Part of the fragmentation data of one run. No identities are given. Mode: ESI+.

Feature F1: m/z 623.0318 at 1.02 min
mz,Relative intensity
623.0269,1000
558.0231,291
542.0045,217
526.0139,297
506.9228,229
497.8245,251
480.2103,268
477.9731,309
460.9651,217
456.9746,251
445.3126,337
433.8180,211
430.8750,360
415.9776,268
387.7907,223
313.2024,303
246.9231,303
205.0444,223

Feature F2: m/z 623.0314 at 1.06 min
mz,Relative intensity
623.0341,1000
540.0121,343
496.0076,169
495.9279,309
477.9976,163
476.9834,242
425.7775,163
417.1136,230
408.8683,202
401.8123,354
398.8134,247
376.0006,219
372.7657,208
351.9662,270
339.1073,169
319.0626,270
318.9170,264
256.2751,309

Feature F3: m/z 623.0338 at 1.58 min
mz,Relative intensity
623.0334,1000
558.0133,301
551.1974,216
540.0068,587
535.7423,181
524.7107,170
524.1871,278
519.0884,147
484.7952,174
477.9843,340
475.9983,170
438.9715,212
433.0523,170
415.9577,162
393.9729,201
235.0552,235
189.0553,201
129.0497,208

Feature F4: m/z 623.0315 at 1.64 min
mz,Relative intensity
623.0319,722
620.7895,382
566.8105,319
558.0173,368
541.0051,347
539.9985,1000
527.8756,389
522.4863,507
508.7773,306
498.8672,333
496.8401,403
477.9867,396
474.9666,389
473.0233,396
455.9848,326
432.9033,389
331.2208,299
301.0686,340

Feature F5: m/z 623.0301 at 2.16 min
mz,Relative intensity
623.0322,1000
575.8577,165
540.9960,161
526.0320,225
510.8017,187
505.1831,242
483.9202,216
472.9023,195
469.4674,170
457.9779,170
415.1265,182
402.8011,233
392.8688,314
382.8349,178
359.2461,237
261.9484,191
242.9811,174
171.0166,276

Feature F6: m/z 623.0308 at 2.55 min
mz,Relative intensity
623.0364,461
540.0012,1000
507.0570,299
497.8731,288
495.8437,305
495.8038,294
479.8792,389
477.9878,317
457.4335,425
441.3028,305
401.9756,324
393.9491,377
342.0421,311
341.2337,335
338.8546,335
313.1988,311
312.8928,281
158.9589,359

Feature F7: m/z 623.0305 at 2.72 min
mz,Relative intensity
623.0298,851
559.0187,339
547.8651,364
540.0038,909
484.9438,347
477.9952,1000
475.9786,372
468.7955,314
455.9846,372
451.0822,421
432.7625,388
430.8706,397
413.9808,397
390.9953,430
350.0963,388
294.9259,355
217.0744,463
139.1419,364

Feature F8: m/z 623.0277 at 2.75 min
mz,Relative intensity
623.0333,1000
619.0419,307
616.0186,188
558.0226,199
540.0097,244
520.5338,176
500.0930,222
485.8371,193
482.8184,199
457.9775,273
449.9681,233
446.9077,227
438.9003,199
393.9686,250
334.8229,216
332.8978,250
331.9554,131
328.1849,358

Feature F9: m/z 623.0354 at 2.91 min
mz,Relative intensity
623.0355,839
564.7722,473
554.7169,241
550.8610,223
543.1292,348
540.0027,1000
520.8922,402
519.9943,384
504.9013,357
498.8625,437
478.9953,205
459.0120,616
455.3014,330
434.7497,205
383.1225,446
351.3806,295
309.1624,509
234.9179,393

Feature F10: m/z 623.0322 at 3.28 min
mz,Relative intensity
623.0306,1000
559.0043,487
540.9861,442
540.0025,363
538.0310,442
509.1715,345
482.1371,372
479.1256,487
477.9922,531
476.0021,602
470.8722,416
415.2273,363
388.0682,566
383.0056,469
353.9602,416
265.0751,451
260.9581,451
141.0594,389

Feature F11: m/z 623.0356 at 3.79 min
mz,Relative intensity
623.0272,1000
574.1935,476
558.0171,381
540.0158,400
521.1735,457
501.9129,533
491.9908,495
483.1854,666
482.8490,410
477.9777,705
468.8987,390
434.8367,352
433.7720,552
415.9934,410
373.8524,524
367.1257,543
359.8640,419
314.2021,419

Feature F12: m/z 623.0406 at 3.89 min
mz,Relative intensity
623.0371,710
620.3237,513
568.7571,526
558.0104,618
541.0126,684
540.0220,1000
482.8360,474
476.7573,552
460.7812,631
456.0143,592
445.2871,605
438.8505,671
406.8286,658
396.7989,645
393.9726,579
391.8055,539
374.8833,592
208.2132,631

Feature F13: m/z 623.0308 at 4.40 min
mz,Relative intensity
623.0289,1000
620.4520,437
619.2790,563
616.2452,485
596.1008,417
540.0058,757
477.9861,631
464.8951,728
455.3011,476
445.1526,524
423.0044,514
398.8168,573
393.9644,495
347.9568,427
342.0564,466
301.1476,631
289.9522,476
233.0750,427

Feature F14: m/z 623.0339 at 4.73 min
mz,Relative intensity
623.0256,1000
558.1167,407
545.0629,475
539.9965,432
478.0061,415
422.9189,509
422.3958,500
420.7875,449
419.8542,509
383.8116,398
372.9613,398
363.9408,449
290.0472,483
247.9267,500
235.0978,407
197.0788,449
182.9714,390
173.0842,704

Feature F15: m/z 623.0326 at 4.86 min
mz,Relative intensity
623.0255,690
540.0040,798
502.9736,690
497.2743,757
497.1767,825
479.0084,676
451.9185,960
428.8345,622
422.0240,595
406.8847,676
406.0110,703
296.9880,635
265.1852,662
220.0367,595
215.0232,635
181.0832,1000
172.0997,838
164.9185,703

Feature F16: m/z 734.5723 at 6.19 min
mz,Relative intensity
734.5689,79
602.1399,89
477.1221,79
438.2178,156
437.1938,183
410.0065,76
366.1362,76
364.2482,79
310.1595,86
281.1382,84
273.1003,76
243.1267,96
204.0946,98
185.0721,204
184.1160,93
184.0719,1000
104.1106,89
52.9590,115

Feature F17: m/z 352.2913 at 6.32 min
mz,Relative intensity
331.2147,96
313.1828,88
301.2066,93
265.2752,184
264.2643,688
257.1860,90
239.2246,94
233.1532,122
222.2273,86
219.1737,102
215.1458,93
189.1263,109
185.0763,184
184.0731,1000
151.1133,134
132.1003,86
129.1378,88
111.1234,90

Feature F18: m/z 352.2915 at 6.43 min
mz,Relative intensity
316.8327,78
301.1443,60
289.2758,73
285.1454,68
282.2926,61
270.0240,67
265.2707,126
264.2664,743
256.2722,76
185.0755,108
184.0724,1000
149.1306,61
125.0006,136
123.1165,72
112.9328,61
111.0060,69
109.1042,63
107.0871,66

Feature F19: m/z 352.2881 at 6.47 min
mz,Relative intensity
335.3068,69
291.3045,83
271.1129,67
266.2735,103
265.2696,237
264.8906,69
264.2675,820
233.1631,73
222.2152,75
211.2012,66
192.1756,69
185.0790,125
185.0287,81
184.0717,1000
135.1379,75
133.9711,84
125.0924,75
124.9998,65

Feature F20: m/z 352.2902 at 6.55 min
mz,Relative intensity
335.1792,56
268.1651,58
266.2784,103
265.2712,191
264.2653,710
257.2636,57
229.1042,58
224.1633,59
223.1258,55
184.1077,55
184.0719,1000
177.0848,80
158.9988,70
124.9990,117
124.0850,55
122.0957,59
120.0855,62
110.1051,57

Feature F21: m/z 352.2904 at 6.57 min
mz,Relative intensity
333.2458,50
313.1667,52
312.8783,50
307.3123,51
265.2655,165
264.2681,427
256.2619,119
237.1870,55
235.1036,46
188.9729,62
185.0735,177
184.0723,1000
174.1003,55
168.0914,50
125.0001,137
111.1128,49
109.1061,47
104.1047,46

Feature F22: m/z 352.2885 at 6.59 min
mz,Relative intensity
291.0669,69
266.2722,73
265.2695,151
264.3020,50
264.2679,663
256.2627,68
243.1171,51
234.1262,50
225.1168,56
186.0766,68
185.0754,132
184.0720,1000
164.9261,55
147.1200,64
144.9149,55
131.0012,57
121.0677,49
98.9852,65

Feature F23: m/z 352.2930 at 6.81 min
mz,Relative intensity
313.2018,31
293.2368,36
265.2689,146
264.2672,575
239.2057,42
216.8546,37
214.9180,29
186.0847,31
185.0767,60
184.0724,1000
183.1325,29
167.1443,31
149.1316,29
135.1142,75
124.9993,93
121.0984,39
97.1015,31
95.0770,34

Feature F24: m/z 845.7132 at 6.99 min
mz,Relative intensity
809.3306,113
726.5665,177
725.5370,123
703.5937,123
666.6279,128
638.6119,118
614.2532,125
605.8229,137
555.9908,128
426.8687,140
384.6881,113
380.9542,130
204.0809,489
185.0765,326
184.0711,1000
164.0109,189
128.8442,149
104.1047,132

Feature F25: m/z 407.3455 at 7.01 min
mz,Relative intensity
367.2510,117
362.1147,125
352.4058,102
349.2855,100
331.2076,229
319.2254,106
307.9887,115
295.1953,202
265.2701,219
265.1429,115
264.2668,251
202.0293,132
190.0073,108
184.0689,1000
182.1573,113
151.0421,138
121.0677,142
109.9883,110

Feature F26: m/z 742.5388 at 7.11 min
mz,Relative intensity
724.5549,123
684.5016,119
668.4924,123
656.6263,140
605.5498,238
603.5377,213
601.5182,451
577.5422,119
576.5012,136
495.3254,121
424.2073,115
204.0785,121
184.0719,1000
168.0676,121
164.0058,226
138.0536,111
122.1024,132
104.1108,125

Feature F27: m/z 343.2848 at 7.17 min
mz,Relative intensity
323.2590,112
301.1407,198
301.0994,138
301.0718,128
300.1653,116
299.9794,118
297.2416,136
288.0228,122
286.3079,510
282.9677,151
265.2680,188
264.2690,357
242.2997,122
184.0725,1000
163.0729,145
153.0572,120
147.0791,112
113.0574,124

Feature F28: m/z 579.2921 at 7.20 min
mz,Relative intensity
546.1489,48
506.3626,49
440.8095,50
336.2646,58
336.1261,80
335.1173,59
320.2492,54
303.1564,102
302.2835,55
302.1458,268
301.1388,1000
264.1889,51
256.2937,47
204.0858,52
150.0276,61
149.0212,50
138.0529,50
109.1041,64

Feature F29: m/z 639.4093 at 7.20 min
mz,Relative intensity
639.4060,1000
451.2549,106
401.8794,113
386.0538,111
373.2105,114
372.2970,121
361.1508,99
327.1735,129
291.2297,116
265.2619,102
263.1301,116
256.0742,111
204.0811,106
186.0793,102
134.0838,102
126.0547,164
120.0811,99
101.0946,97

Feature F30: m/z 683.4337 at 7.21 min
mz,Relative intensity
683.4370,1000
634.8998,47
627.3837,49
430.8165,52
373.1222,48
331.1299,52
306.9814,58
292.2307,81
286.3011,52
247.1914,58
222.8765,49
213.0889,53
184.0699,70
164.9235,54
163.0601,52
133.0821,50
127.1484,52
97.0310,55

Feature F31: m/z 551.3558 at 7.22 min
mz,Relative intensity
551.3549,1000
507.3518,74
385.1755,82
336.1845,92
303.1448,73
302.1367,100
301.1328,158
277.2131,243
272.2858,72
270.3278,80
270.3049,77
264.2695,135
247.1227,78
243.0582,97
184.0690,139
165.1176,78
158.0128,82
126.0547,97

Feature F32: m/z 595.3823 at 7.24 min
mz,Relative intensity
595.3821,1000
380.2676,51
346.0756,43
341.1708,37
319.2252,84
319.1646,76
317.2431,54
317.1116,106
316.2299,54
315.1951,42
313.2059,37
313.1667,38
301.1400,79
264.2657,41
256.9593,38
249.1549,47
240.0305,38
149.0916,37

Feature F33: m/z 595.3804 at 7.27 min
mz,Relative intensity
595.3804,1000
478.4640,35
477.7511,34
460.2516,44
418.2421,33
321.2074,32
319.2224,89
319.1643,133
317.1958,53
317.1095,34
302.1440,34
301.1396,68
292.2346,41
259.1178,31
257.2620,35
128.1545,34
105.0336,35
104.1087,32

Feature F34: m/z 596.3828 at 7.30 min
mz,Relative intensity
596.3826,987
549.2051,265
479.3427,227
425.2352,256
413.1393,227
404.7216,290
401.2577,218
319.2191,785
319.1636,1000
317.1190,290
287.2334,260
276.1040,227
266.2217,256
246.0860,294
184.0725,227
170.9902,235
168.0655,239
161.1340,227

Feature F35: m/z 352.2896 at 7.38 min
mz,Relative intensity
350.2805,46
300.1547,38
294.1749,28
266.2723,42
265.2715,121
264.2670,700
257.2654,49
256.2573,60
244.8497,33
224.1698,33
193.1799,32
187.1465,30
185.0739,112
184.0717,1000
152.1166,28
124.9989,101
109.0958,32
68.0620,28

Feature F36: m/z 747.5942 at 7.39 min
mz,Relative intensity
607.5486,59
606.5557,44
605.5494,206
604.5333,40
603.5314,45
575.5371,43
390.2749,41
387.2850,50
361.2697,80
339.2850,38
308.2958,58
204.0829,58
203.1771,41
185.0758,123
184.0727,1000
135.1193,44
126.0569,63
119.0877,57

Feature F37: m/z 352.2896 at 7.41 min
mz,Relative intensity
293.2115,38
293.1326,40
273.2380,43
266.2778,57
265.2677,194
264.2658,761
257.2757,45
256.2596,139
225.0999,50
185.0802,136
184.0724,1000
161.1442,53
124.9979,90
121.0678,42
113.0553,40
110.1051,39
107.0858,40
98.9835,54

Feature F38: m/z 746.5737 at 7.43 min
mz,Relative intensity
744.6245,49
657.6152,52
656.6215,53
607.5563,46
606.5500,131
605.5463,163
604.5336,55
603.5349,99
602.5577,38
602.5156,39
577.5233,46
480.3057,54
361.2740,47
282.2863,39
185.0793,86
184.0727,1000
147.1177,41
98.9843,38

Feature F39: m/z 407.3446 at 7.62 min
mz,Relative intensity
343.0939,89
341.2516,119
313.2039,225
307.2217,92
307.1521,117
299.9309,93
295.1920,147
285.2257,92
264.2664,768
257.1951,96
224.0502,92
196.2005,88
185.0762,124
184.0721,1000
149.0237,86
124.0363,83
113.0658,93
98.9832,85

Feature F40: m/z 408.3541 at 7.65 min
mz,Relative intensity
368.3916,128
365.2164,87
362.2646,97
348.2558,98
339.2280,87
313.2065,249
303.2179,122
299.2295,85
288.0972,107
265.2747,166
264.2674,711
258.0698,91
252.1452,97
225.1827,84
212.9963,85
184.0723,1000
124.0919,98
118.0856,118

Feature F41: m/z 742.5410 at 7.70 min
mz,Relative intensity
740.5323,51
634.9300,39
605.5513,148
604.5406,95
603.5314,268
602.5219,51
601.5184,116
599.4996,45
577.5129,48
504.3129,39
502.3208,41
263.2398,55
186.0750,57
185.0773,39
184.0724,1000
164.0056,58
125.0028,40
109.1000,39

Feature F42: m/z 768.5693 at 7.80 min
mz,Relative intensity
697.9097,62
629.5528,94
628.5405,68
627.5283,109
626.5228,66
625.5101,159
604.5459,65
453.8765,66
382.1458,61
292.3093,69
264.2727,60
251.1386,66
204.0829,90
185.0749,59
184.0722,1000
164.0107,60
133.1004,63
119.0833,62

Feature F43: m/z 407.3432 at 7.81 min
mz,Relative intensity
405.3005,134
361.3092,65
352.1668,72
347.3152,65
339.2199,72
331.2165,138
319.1754,71
295.1951,65
265.2683,160
264.2647,452
229.7875,81
229.1190,82
225.0882,65
224.1721,77
185.0744,82
184.0720,1000
163.1488,64
125.0024,190

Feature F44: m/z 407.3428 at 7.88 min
mz,Relative intensity
386.6984,115
369.3860,74
368.3826,74
359.2341,81
333.2928,73
331.2126,120
295.1899,141
264.2661,415
247.2319,90
223.2267,79
223.0604,81
185.0747,89
184.0735,1000
182.0741,98
172.9506,78
111.1127,75
95.0828,71
93.0680,95

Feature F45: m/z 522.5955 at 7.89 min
mz,Relative intensity
522.5973,1000
515.8001,96
498.3249,80
464.5179,79
437.2274,79
383.2545,82
335.6852,95
301.1337,90
275.0449,88
268.3051,90
259.2876,93
256.0010,79
249.2459,93
237.1839,93
185.0773,101
184.0735,103
178.0118,87
138.0839,93

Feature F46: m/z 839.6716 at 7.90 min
mz,Relative intensity
837.6854,135
835.6572,97
779.4015,87
579.5324,211
578.5217,124
577.5140,511
506.3671,89
504.3491,97
401.2380,137
273.0572,104
252.2647,94
239.2342,102
204.0853,249
186.0700,160
185.0744,260
184.0712,1000
138.0535,94
125.0012,130

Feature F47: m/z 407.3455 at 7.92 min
mz,Relative intensity
405.2951,116
347.2523,107
337.2107,104
331.2137,236
313.2079,179
295.1861,162
293.3026,114
269.9747,107
265.2719,240
264.2679,603
251.1418,142
250.1190,104
239.1318,106
185.0861,320
184.1102,127
184.0717,1000
125.0612,112
122.0363,116

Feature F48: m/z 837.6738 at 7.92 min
mz,Relative intensity
780.5529,118
651.5449,161
621.6354,79
620.5967,80
580.5363,93
579.5362,198
578.5245,151
577.5214,180
366.1393,92
354.3114,105
247.2443,110
204.0849,251
187.0892,90
186.0770,171
185.0988,92
185.0710,276
184.1102,105
184.0735,1000

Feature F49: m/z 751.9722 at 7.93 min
mz,Relative intensity
749.6306,250
748.5975,302
719.4476,140
614.5512,140
609.5239,162
607.5562,250
515.1905,140
512.3112,193
484.2693,184
389.3087,186
364.2532,162
362.2725,299
361.2737,1000
204.0859,415
187.0862,146
184.0713,761
168.0620,288
95.0886,140

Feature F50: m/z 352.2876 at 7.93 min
mz,Relative intensity
305.1414,114
293.1392,92
267.1649,77
265.2698,203
264.2689,859
256.2624,81
254.2957,80
243.1510,75
185.0757,170
184.0719,1000
181.1150,78
168.1145,77
164.0896,72
163.1564,72
151.0983,84
144.0832,83
124.9995,120
109.0998,95

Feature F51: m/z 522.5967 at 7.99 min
mz,Relative intensity
522.5955,1000
520.3250,70
512.1948,56
501.9573,54
478.3340,65
476.3188,54
461.3572,60
455.1867,55
438.3174,68
393.3729,76
386.2571,55
314.2125,58
313.2196,58
258.2772,129
253.1592,68
184.0710,115
171.1152,61
141.0866,76

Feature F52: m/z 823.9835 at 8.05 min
mz,Relative intensity
788.4902,83
764.5876,89
754.5398,92
634.5988,102
632.6212,144
630.6688,125
593.5792,80
577.5273,80
551.4996,81
523.5991,105
427.2257,81
366.1392,125
308.0968,80
204.0824,328
185.0765,191
184.0726,1000
126.0568,102
98.9910,108

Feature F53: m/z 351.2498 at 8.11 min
mz,Relative intensity
349.1871,87
265.2786,82
264.2674,671
231.2093,90
229.0681,85
209.1521,84
184.0712,1000
177.1625,112
166.0619,160
152.0774,81
148.0866,87
137.0976,96
130.0655,85
126.0101,125
124.9998,295
123.0766,79
111.1191,100
96.0837,96

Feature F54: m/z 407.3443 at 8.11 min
mz,Relative intensity
394.2921,83
389.3066,82
385.1132,81
384.2944,90
351.3767,79
331.2199,83
313.2038,104
292.2945,79
285.1856,95
265.2770,122
264.2674,460
263.2560,81
240.0244,85
238.2107,82
184.0725,1000
157.1220,83
152.0823,82
125.0035,177

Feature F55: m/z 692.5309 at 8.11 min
mz,Relative intensity
552.5406,127
552.4988,245
551.4991,450
549.4844,107
527.3636,109
478.7949,118
441.3065,118
399.1583,131
395.3111,107
385.2966,124
351.2463,120
337.1074,144
319.1900,129
283.2820,140
282.2824,124
267.1700,109
258.2771,140
184.0719,1000

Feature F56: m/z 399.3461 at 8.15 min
mz,Relative intensity
397.3254,141
339.2166,326
338.2031,133
337.2027,350
323.2874,126
321.2068,286
319.1967,238
297.1625,133
295.2329,133
285.0546,155
266.2706,136
264.2619,312
228.1003,160
225.8212,169
185.0746,131
184.1023,121
184.0731,1000
135.0010,160

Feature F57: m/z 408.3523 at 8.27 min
mz,Relative intensity
391.2859,56
361.2377,65
331.1480,68
290.1688,55
279.1449,64
266.2836,56
265.2711,112
264.2675,468
263.2513,66
254.0582,56
233.1873,60
192.9589,65
191.1792,62
186.1091,60
185.0731,93
184.0717,1000
125.0076,97
99.0841,55

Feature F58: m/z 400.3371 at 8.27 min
mz,Relative intensity
398.2333,147
384.1190,122
339.2184,168
337.2032,191
326.1926,122
325.3351,130
321.2354,120
321.2045,137
319.1857,120
288.9206,128
264.2654,435
250.2701,151
213.0134,143
185.0665,130
184.0707,1000
163.0220,120
125.0035,118
114.0911,130

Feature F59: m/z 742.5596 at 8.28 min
mz,Relative intensity
740.5402,40
726.5733,32
684.4984,50
605.5460,107
604.5387,75
603.6887,43
603.5299,171
602.5248,41
601.5172,43
599.5003,58
306.2747,42
267.2687,33
265.2513,77
184.0718,1000
166.1665,34
164.0068,35
128.9389,40
125.1302,35

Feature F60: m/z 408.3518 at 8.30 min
mz,Relative intensity
389.3336,76
321.2311,74
307.2598,88
285.1483,74
266.2866,71
265.2680,133
264.2693,372
221.1169,71
215.9975,77
199.1152,75
184.9852,79
184.0998,81
184.0714,1000
177.1587,75
175.0273,73
166.0639,74
124.9989,133
97.0975,75

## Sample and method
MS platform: maXis
Run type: blank
Study: WinCF pH Experiment Dec 2015
MassIVE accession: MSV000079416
